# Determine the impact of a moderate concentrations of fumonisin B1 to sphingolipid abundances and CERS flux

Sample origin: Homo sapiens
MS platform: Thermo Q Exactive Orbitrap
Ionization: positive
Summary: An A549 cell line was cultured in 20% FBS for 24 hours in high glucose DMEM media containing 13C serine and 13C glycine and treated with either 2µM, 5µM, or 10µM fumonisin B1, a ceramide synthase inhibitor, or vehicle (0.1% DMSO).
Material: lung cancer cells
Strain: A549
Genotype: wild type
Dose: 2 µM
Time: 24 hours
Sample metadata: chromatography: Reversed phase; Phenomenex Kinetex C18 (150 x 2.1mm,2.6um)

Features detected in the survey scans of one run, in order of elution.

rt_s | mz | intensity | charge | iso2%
653 | 1600.073 | 3.1e5 | 1 | -
653 | 1624.064 | 3.0e5 | - | -
653 | 1578.073 | 2.5e5 | - | -
653 | 1263.829 | 2.0e5 | 1 | -
653 | 498.488 | 1.5e5 | - | -
653 | 699.541 | 1.4e5 | - | -
654 | 784.510 | 1.1e6 | 1 | 43
654 | 657.235 | 7.3e5 | 1 | -
654 | 611.540 | 5.2e5 | 1 | -
654 | 888.595 | 5.1e5 | 1 | -
654 | 871.570 | 4.5e5 | 1 | -
654 | 730.528 | 4.1e5 | - | -
654 | 723.592 | 3.9e5 | - | -
654 | 742.478 | 3.3e5 | - | -
654 | 702.435 | 2.7e5 | - | -
654 | 802.595 | 2.6e5 | - | -
654 | 1596.966 | 1.8e5 | - | -
654 | 1530.070 | 1.4e6 | 1 | 35
654 | 661.438 | 1.3e6 | 1 | -
654 | 1528.063 | 7.3e5 | - | -
654 | 788.297 | 6.4e5 | 1 | -
654 | 721.582 | 4.0e5 | 1 | -
654 | 1470.058 | 3.8e5 | 1 | -
654 | 714.279 | 3.8e5 | - | -
654 | 960.533 | 3.7e5 | 2 | -
654 | 774.504 | 3.2e5 | - | -
654 | 478.368 | 3.1e5 | - | -
654 | 891.302 | 2.7e5 | - | -
654 | 467.109 | 2.3e5 | - | -
654 | 756.290 | 2.2e5 | - | -
655 | 769.549 | 8.1e5 | 1 | -
655 | 736.491 | 4.1e5 | - | -
655 | 803.494 | 2.6e5 | 1 | -
655 | 806.492 | 2.1e5 | - | -
655 | 977.559 | 2.0e5 | 2 | -
655 | 1526.054 | 1.4e5 | - | -
655 | 583.508 | 4.3e5 | - | -
655 | 1536.046 | 3.4e5 | 1 | -
655 | 736.585 | 2.6e5 | - | -
655 | 1409.042 | 2.5e5 | - | -
655 | 798.278 | 2.3e5 | - | -
656 | 749.532 | 1.6e6 | 1 | -
656 | 771.514 | 1.5e6 | 1 | -
656 | 1514.065 | 7.3e5 | 1 | 56
656 | 1529.066 | 5.0e5 | - | -
656 | 1469.054 | 4.5e5 | - | -
656 | 662.476 | 3.5e5 | 1 | -
656 | 1549.041 | 1.8e5 | - | -
656 | 1634.073 | 1.4e5 | - | -
656 | 758.286 | 1.5e6 | 1 | -
656 | 924.270 | 9.8e5 | 1 | 63
656 | 1527.061 | 6.7e5 | - | -
656 | 676.527 | 5.6e5 | - | -
656 | 1453.049 | 3.3e5 | 1 | -
656 | 1567.078 | 2.7e5 | 1 | -
656 | 793.324 | 2.5e5 | - | -
656 | 521.457 | 1.8e5 | - | -
657 | 930.607 | 1.8e6 | 1 | -
657 | 1628.096 | 1.2e6 | 1 | 55
657 | 711.541 | 1.0e6 | 1 | -
657 | 1511.055 | 2.3e5 | 1 | -
657 | 826.596 | 1.8e5 | - | -
657 | 852.554 | 1.1e6 | 1 | -
657 | 800.520 | 4.7e5 | - | -
657 | 752.580 | 4.0e5 | - | -
657 | 1645.128 | 3.7e5 | 1 | -
657 | 1408.038 | 2.9e5 | - | -
657 | 1743.146 | 2.7e5 | - | -
657 | 454.108 | 2.6e5 | - | -
657 | 796.553 | 2.5e5 | - | -
657 | 738.647 | 2.2e5 | - | -
658 | 814.604 | 8.6e5 | 1 | -
658 | 1625.085 | 3.7e5 | 1 | -
658 | 616.538 | 3.1e5 | - | -
658 | 827.556 | 2.8e5 | - | -
658 | 1553.076 | 2.3e5 | 1 | -
658 | 677.531 | 1.9e5 | - | -
658 | 715.582 | 1.5e6 | 1 | -
658 | 933.547 | 8.2e5 | 1 | -
658 | 763.560 | 3.5e5 | - | -
658 | 1556.083 | 3.3e5 | - | -
658 | 748.541 | 2.3e5 | - | -
658 | 1454.875 | 1.9e5 | - | -
659 | 911.565 | 1.2e6 | 1 | -
659 | 1580.156 | 5.5e5 | 1 | 49
659 | 1591.079 | 5.3e5 | 1 | -
659 | 746.250 | 4.7e5 | - | -
659 | 1674.080 | 3.7e5 | - | -
659 | 1772.103 | 3.2e5 | 1 | -
659 | 1785.184 | 2.8e5 | - | -
659 | 664.457 | 2.1e5 | - | -
659 | 663.418 | 2.1e5 | - | -
659 | 719.569 | 1.3e6 | 1 | -
659 | 1649.085 | 8.9e5 | 1 | 78
659 | 692.593 | 7.3e5 | - | -
659 | 674.584 | 6.0e5 | - | -
659 | 735.570 | 5.3e5 | 1 | -
659 | 794.554 | 4.2e5 | - | -
659 | 495.527 | 3.8e5 | - | -
659 | 512.531 | 3.7e5 | - | -
659 | 625.596 | 2.9e5 | - | -
659 | 667.562 | 2.5e5 | - | -
659 | 1576.118 | 2.4e5 | - | -
660 | 729.526 | 1.5e6 | - | -
660 | 1815.149 | 4.3e5 | 1 | 91
660 | 714.505 | 3.8e5 | - | -
660 | 795.566 | 3.8e5 | - | -
660 | 606.544 | 2.7e5 | - | -
660 | 833.573 | 2.5e5 | - | -
660 | 828.554 | 1.6e6 | 1 | 27
660 | 1767.149 | 1.1e6 | 1 | 61
660 | 925.521 | 7.2e5 | 1 | -
660 | 1692.133 | 6.9e5 | 1 | 47
660 | 1791.650 | 5.0e5 | 1 | -
660 | 864.596 | 4.8e5 | - | -
660 | 728.296 | 3.5e5 | - | -
660 | 594.486 | 2.7e5 | - | -
660 | 531.548 | 2.1e5 | - | -
661 | 836.544 | 1.5e6 | - | -
661 | 341.305 | 1.0e6 | 1 | -
661 | 838.551 | 9.2e5 | - | -
661 | 1750.122 | 5.5e5 | 1 | 62
661 | 569.300 | 4.9e5 | - | -
661 | 2234.923 | 4.4e5 | - | -
661 | 2235.433 | 4.0e5 | - | -
661 | 532.466 | 3.4e5 | - | -
661 | 1593.088 | 3.3e5 | - | -
661 | 1780.152 | 3.0e5 | - | -
661 | 866.605 | 2.8e5 | - | -
661 | 399.250 | 1.9e5 | - | -
662 | 1796.104 | 1.8e6 | 1 | 73
662 | 716.522 | 1.5e6 | 1 | -
662 | 791.307 | 5.4e5 | - | -
662 | 624.593 | 3.9e5 | - | -
662 | 869.554 | 3.8e5 | 1 | -
662 | 447.347 | 5.2e5 | - | -
662 | 795.550 | 4.7e5 | - | -
662 | 862.625 | 3.5e5 | - | -
662 | 378.212 | 3.2e5 | - | -
662 | 734.551 | 3.0e5 | - | -
662 | 891.301 | 2.8e5 | - | -
662 | 334.186 | 2.5e5 | - | -
662 | 565.519 | 1.8e5 | - | -
663 | 1726.111 | 1.2e6 | 1 | 44
663 | 692.334 | 8.9e5 | - | -
663 | 1617.096 | 8.2e5 | 1 | 56
663 | 607.566 | 4.7e5 | - | -
663 | 1581.090 | 4.1e5 | - | -
663 | 503.431 | 3.7e5 | - | -
663 | 1696.164 | 3.6e5 | 1 | -
663 | 583.324 | 3.5e5 | - | -
663 | 931.529 | 3.2e5 | - | -
663 | 619.561 | 3.1e5 | - | -
663 | 1641.096 | 2.8e5 | 1 | -
663 | 561.561 | 2.8e5 | - | -
663 | 792.579 | 9.5e5 | 1 | -
663 | 1699.101 | 7.4e5 | 1 | -
663 | 492.426 | 5.8e5 | - | -
663 | 662.512 | 5.0e5 | - | -
663 | 553.390 | 3.0e5 | - | -
663 | 736.528 | 2.8e5 | - | -
663 | 772.302 | 2.6e5 | - | -
663 | 1138.756 | 2.3e5 | - | -
663 | 549.488 | 2.2e5 | - | -
664 | 708.554 | 1.3e6 | 1 | -
664 | 1675.099 | 5.9e5 | 1 | 107
664 | 790.313 | 5.5e5 | - | -
664 | 714.543 | 5.1e5 | - | -
664 | 876.291 | 4.5e5 | - | -
664 | 858.280 | 3.7e5 | - | -
664 | 861.536 | 3.3e5 | - | -
664 | 1545.087 | 2.7e5 | - | -
664 | 1620.113 | 2.6e5 | - | -
664 | 1578.077 | 2.5e5 | 1 | -
664 | 664.457 | 2.4e5 | - | -
664 | 654.259 | 6.8e5 | - | -
664 | 531.462 | 6.6e5 | - | -
664 | 517.447 | 4.2e5 | - | -
664 | 383.331 | 3.5e5 | - | -
664 | 547.472 | 3.2e5 | - | -
664 | 1743.150 | 2.9e5 | - | -
664 | 912.555 | 2.6e5 | - | -
664 | 1656.114 | 1.8e5 | - | -
665 | 837.534 | 1.7e6 | - | -
665 | 1630.101 | 1.1e6 | 1 | 33
665 | 1724.097 | 6.0e5 | 1 | -
665 | 776.521 | 3.2e5 | - | -
665 | 1603.089 | 3.0e5 | 1 | -
665 | 820.570 | 2.8e5 | - | -
665 | 743.314 | 1.5e6 | 1 | -
665 | 1606.099 | 7.5e5 | 1 | 36
665 | 743.541 | 6.6e5 | - | -
665 | 789.575 | 5.3e5 | 1 | -
665 | 489.415 | 4.8e5 | - | -
665 | 1760.180 | 4.5e5 | 1 | 58
665 | 1627.089 | 4.0e5 | - | -
665 | 810.526 | 3.2e5 | - | -
665 | 690.498 | 3.1e5 | - | -
665 | 738.543 | 2.7e5 | - | -
665 | 772.549 | 2.7e5 | - | -
